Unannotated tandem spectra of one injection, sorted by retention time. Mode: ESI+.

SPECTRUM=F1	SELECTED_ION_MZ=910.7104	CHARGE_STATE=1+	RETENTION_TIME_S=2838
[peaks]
251.137 : 5
283.076 : 50
284.028 : 16
284.958 : 4
346.253 : 4
443.244 : 7
469.421 : 7
474.394 : 4
557.597 : 5
572.440 : 4
603.939 : 6
606.370 : 4
626.392 : 5
627.586 : 5
628.704 : 18
648.756 : 42
649.629 : 25
650.679 : 100
651.607 : 8
658.503 : 4
667.633 : 4
669.888 : 4
692.508 : 10
711.721 : 5
726.076 : 7
745.419 : 4
810.763 : 7
823.903 : 9
825.148 : 10
826.131 : 8
826.889 : 9
831.672 : 4
850.561 : 8
871.870 : 5
891.461 : 5
892.692 : 11
$$$$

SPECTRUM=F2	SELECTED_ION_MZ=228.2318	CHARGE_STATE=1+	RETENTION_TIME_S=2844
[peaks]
82.995 : 11
111.106 : 4
128.139 : 17
151.030 : 5
158.121 : 4
170.183 : 53
185.106 : 6
185.869 : 14
193.098 : 13
210.251 : 100
211.103 : 34
$$$$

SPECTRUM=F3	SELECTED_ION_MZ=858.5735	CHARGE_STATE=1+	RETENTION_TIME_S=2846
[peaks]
184.004 : 100
196.079 : 13
208.015 : 10
282.992 : 24
506.274 : 8
534.755 : 7
565.395 : 6
594.555 : 11
598.570 : 11
601.496 : 10
616.750 : 7
625.502 : 7
646.785 : 10
651.640 : 12
654.615 : 11
659.731 : 30
672.424 : 6
673.609 : 76
691.661 : 18
715.797 : 11
741.551 : 8
761.267 : 9
771.542 : 79
780.535 : 7
784.397 : 21
796.973 : 7
798.857 : 22
799.609 : 20
800.577 : 62
804.629 : 11
808.765 : 16
814.595 : 16
819.554 : 6
828.606 : 10
840.500 : 70
841.914 : 9
$$$$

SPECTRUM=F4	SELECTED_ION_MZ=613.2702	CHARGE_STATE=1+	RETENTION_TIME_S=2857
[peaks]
239.153 : 53
269.210 : 3
327.289 : 45
339.956 : 23
594.714 : 8
596.170 : 100
$$$$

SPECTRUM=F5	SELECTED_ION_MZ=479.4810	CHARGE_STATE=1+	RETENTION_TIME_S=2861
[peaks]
109.003 : 36
111.011 : 26
123.022 : 33
125.012 : 32
127.071 : 6
136.994 : 23
139.085 : 15
149.109 : 7
151.039 : 42
153.075 : 13
165.053 : 26
167.099 : 7
179.090 : 23
191.133 : 13
193.094 : 35
195.136 : 6
207.149 : 12
233.185 : 8
235.134 : 10
277.300 : 8
291.299 : 8
297.160 : 7
305.346 : 6
319.288 : 10
333.326 : 7
371.437 : 12
389.382 : 89
405.443 : 10
407.373 : 100
417.484 : 6
419.261 : 10
425.298 : 33
435.470 : 12
443.497 : 36
461.465 : 61
462.460 : 9
$$$$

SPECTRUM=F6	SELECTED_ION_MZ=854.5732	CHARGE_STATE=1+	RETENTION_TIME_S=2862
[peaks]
184.008 : 8
287.134 : 12
337.252 : 6
492.532 : 5
494.454 : 3
530.733 : 4
531.529 : 3
549.615 : 4
564.615 : 5
613.706 : 5
614.827 : 3
617.464 : 3
652.607 : 3
655.660 : 37
672.104 : 6
698.701 : 5
711.536 : 9
713.484 : 5
734.744 : 4
767.520 : 100
768.639 : 10
769.648 : 6
781.696 : 6
791.644 : 3
794.809 : 21
795.680 : 18
796.841 : 11
798.614 : 4
811.887 : 9
837.037 : 10
837.815 : 11
$$$$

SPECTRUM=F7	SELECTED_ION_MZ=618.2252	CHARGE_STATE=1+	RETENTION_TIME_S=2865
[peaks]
151.033 : 6
171.127 : 5
175.076 : 6
191.084 : 7
238.134 : 6
293.331 : 5
323.324 : 8
340.180 : 6
349.300 : 5
352.342 : 5
353.361 : 9
407.197 : 6
424.273 : 6
434.349 : 5
441.512 : 7
455.129 : 9
505.465 : 6
516.445 : 7
518.869 : 8
532.377 : 10
555.373 : 11
558.747 : 21
559.565 : 22
560.665 : 21
562.553 : 7
570.676 : 6
571.533 : 12
572.634 : 17
574.515 : 12
581.843 : 5
583.539 : 11
588.428 : 12
589.719 : 6
599.639 : 100
600.624 : 69
601.631 : 29
$$$$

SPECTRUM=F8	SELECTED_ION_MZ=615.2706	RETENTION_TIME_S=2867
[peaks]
239.262 : 32
240.216 : 12
241.187 : 17
328.285 : 14
340.047 : 6
341.091 : 9
342.028 : 23
596.526 : 4
597.575 : 32
598.282 : 100
$$$$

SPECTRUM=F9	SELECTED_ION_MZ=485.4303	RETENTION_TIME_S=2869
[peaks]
113.103 : 16
119.928 : 16
123.840 : 16
133.085 : 17
142.078 : 18
149.059 : 32
158.900 : 22
183.887 : 17
195.171 : 16
300.327 : 28
329.171 : 38
330.174 : 59
344.191 : 46
413.726 : 22
429.254 : 100
$$$$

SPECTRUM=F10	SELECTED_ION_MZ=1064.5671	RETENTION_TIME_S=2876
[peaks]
283.326 : 10
306.170 : 13
381.029 : 9
445.970 : 12
458.103 : 12
468.932 : 26
486.316 : 14
488.369 : 33
541.373 : 24
617.601 : 17
654.834 : 14
664.255 : 12
698.335 : 13
733.210 : 9
750.826 : 9
833.362 : 20
881.596 : 17
882.787 : 19
885.180 : 8
890.789 : 14
901.515 : 55
902.607 : 100
903.462 : 35
924.447 : 44
932.024 : 26
939.738 : 7
947.819 : 8
966.804 : 11
979.550 : 45
988.502 : 11
1001.819 : 25
1006.851 : 39
1037.612 : 18
1039.882 : 11
1046.445 : 50
1047.520 : 15
$$$$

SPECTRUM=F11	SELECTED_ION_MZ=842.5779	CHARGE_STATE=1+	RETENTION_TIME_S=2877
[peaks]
184.024 : 21
297.355 : 3
384.332 : 5
463.402 : 12
464.251 : 16
475.320 : 4
479.512 : 5
485.171 : 5
502.515 : 4
503.195 : 5
545.374 : 3
546.253 : 4
577.544 : 6
578.312 : 13
582.590 : 5
588.511 : 5
657.756 : 20
712.611 : 4
727.610 : 4
739.132 : 6
741.633 : 13
755.748 : 6
767.777 : 21
768.535 : 100
772.757 : 4
779.521 : 8
782.782 : 9
783.579 : 8
784.587 : 9
807.120 : 4
807.915 : 4
812.517 : 7
820.733 : 7
824.783 : 7
825.599 : 4
833.125 : 3
$$$$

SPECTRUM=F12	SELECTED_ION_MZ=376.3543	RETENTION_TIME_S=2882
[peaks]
222.161 : 1
376.354 : 100
$$$$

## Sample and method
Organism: Homo sapiens
Instrument: LTQ Orbitrap Velos
Study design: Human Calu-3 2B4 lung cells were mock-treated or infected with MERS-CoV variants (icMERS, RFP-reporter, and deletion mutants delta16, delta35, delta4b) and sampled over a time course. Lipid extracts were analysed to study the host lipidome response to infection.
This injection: time: 18 hours; treatment: MERS-CoV delta4b mutant infection; method: lipidomics, positive mode; material: Calu-3 2B4 cells
Project: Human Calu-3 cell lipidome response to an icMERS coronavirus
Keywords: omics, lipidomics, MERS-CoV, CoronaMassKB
